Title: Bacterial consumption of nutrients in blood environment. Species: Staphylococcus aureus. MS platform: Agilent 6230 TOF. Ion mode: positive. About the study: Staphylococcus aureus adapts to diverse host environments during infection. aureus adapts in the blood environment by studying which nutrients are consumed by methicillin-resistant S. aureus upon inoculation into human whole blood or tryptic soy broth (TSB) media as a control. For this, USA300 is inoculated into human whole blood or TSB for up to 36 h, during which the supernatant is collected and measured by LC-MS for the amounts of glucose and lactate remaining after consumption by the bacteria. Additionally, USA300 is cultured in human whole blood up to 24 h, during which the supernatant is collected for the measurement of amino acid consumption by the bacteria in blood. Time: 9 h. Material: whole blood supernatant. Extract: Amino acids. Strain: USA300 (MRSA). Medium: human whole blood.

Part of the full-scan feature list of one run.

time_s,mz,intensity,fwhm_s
1117,327.145,7.3e3,28
1118,203.064,1.7e4,10
1118,233.073,1.6e4,15
1118,246.123,1.4e4,308
1118,216.086,7.9e3,16
1119,248.085,1.2e4,22
1119,276.092,8.6e3,17
1120,144.119,1.7e4,331
1120,270.112,1.4e4,22
1120,205.058,1.3e4,34
1120,277.104,8.4e3,5
1120,104.063,8.2e3,8
1120,302.968,7.9e3,7
1120,146.575,7.1e3,57
1121,231.108,3.5e4,30
1121,76.038,1.8e4,49
1121,232.105,1.4e4,27
1121,291.103,1.0e4,14
1122,191.069,1.7e4,117
1122,248.088,1.3e4,30
1122,199.083,9.1e3,19
1123,182.103,2.2e4,11
1123,313.999,1.1e4,79
1123,273.078,8.8e3,20
1124,127.031,3.6e4,32
1124,171.088,1.7e4,15
1124,172.088,1.2e4,114
1124,297.148,9.1e3,14
1124,315.031,8.3e3,17
1125,278.204,1.7e4,6
1125,293.170,1.4e4,10
1125,200.051,1.2e4,21
1125,273.085,8.9e3,6
1126,241.092,3.2e4,11
1127,212.104,7.3e3,12
1128,127.068,3.2e4,32
1128,262.089,1.1e4,6
1128,236.106,9.6e3,8
1128,302.972,8.4e3,22
1128,362.980,6.6e3,33
1129,279.108,1.2e4,18
1129,296.154,7.0e3,18
1131,241.096,3.3e4,20
1131,192.079,1.0e4,16
1131,175.029,6.9e3,17
1132,337.054,9.9e3,70
1132,254.110,8.7e3,16
1132,266.111,7.6e3,18
1132,325.153,7.2e3,19
1133,159.003,1.5e4,9
1133,233.075,1.5e4,20
1133,276.092,9.0e3,11
1133,327.147,8.2e3,16
1133,224.106,6.7e3,14
1134,263.089,1.9e4,70
1134,322.183,1.7e4,38
1135,228.095,2.4e4,6
1135,150.122,9.9e3,28
1135,172.087,9.6e3,12
1135,277.103,9.3e3,8
1135,216.086,7.7e3,9
1136,305.118,1.0e4,10
1137,294.015,7.2e3,22
1137,323.158,6.6e3,23
1138,270.115,1.1e4,19
1138,209.184,7.7e3,13
1139,278.206,1.8e4,17
1139,178.126,8.9e3,8
1140,369.064,6.7e3,72
1141,278.214,1.7e4,12
1141,112.552,1.3e4,32
1141,199.127,8.4e3,72
1141,240.122,8.1e3,8
1142,322.189,1.8e4,10
1142,321.026,6.7e3,9
1143,232.103,1.5e4,27
1144,285.112,1.3e4,35
1144,175.030,7.8e3,6
1146,241.092,3.2e4,9
1146,235.101,1.2e4,12
1146,56.974,1.2e4,181
1146,142.070,1.0e4,79
1146,327.147,8.4e3,10
1146,216.082,8.1e3,5
1147,147.002,7.2e3,33
1147,323.167,6.7e3,22
1148,219.056,8.4e3,118
1148,212.107,7.6e3,6
1149,112.552,1.3e4,42
1149,277.106,9.8e3,25
1149,325.160,6.8e3,13
1150,229.054,1.6e4,34
1151,295.208,1.8e4,10
1151,279.109,1.2e4,10
1151,192.077,1.1e4,20
1151,315.030,9.2e3,16
1151,179.541,9.1e3,111
1151,394.993,8.9e3,244
1151,296.157,7.8e3,30
1151,189.061,7.5e3,32
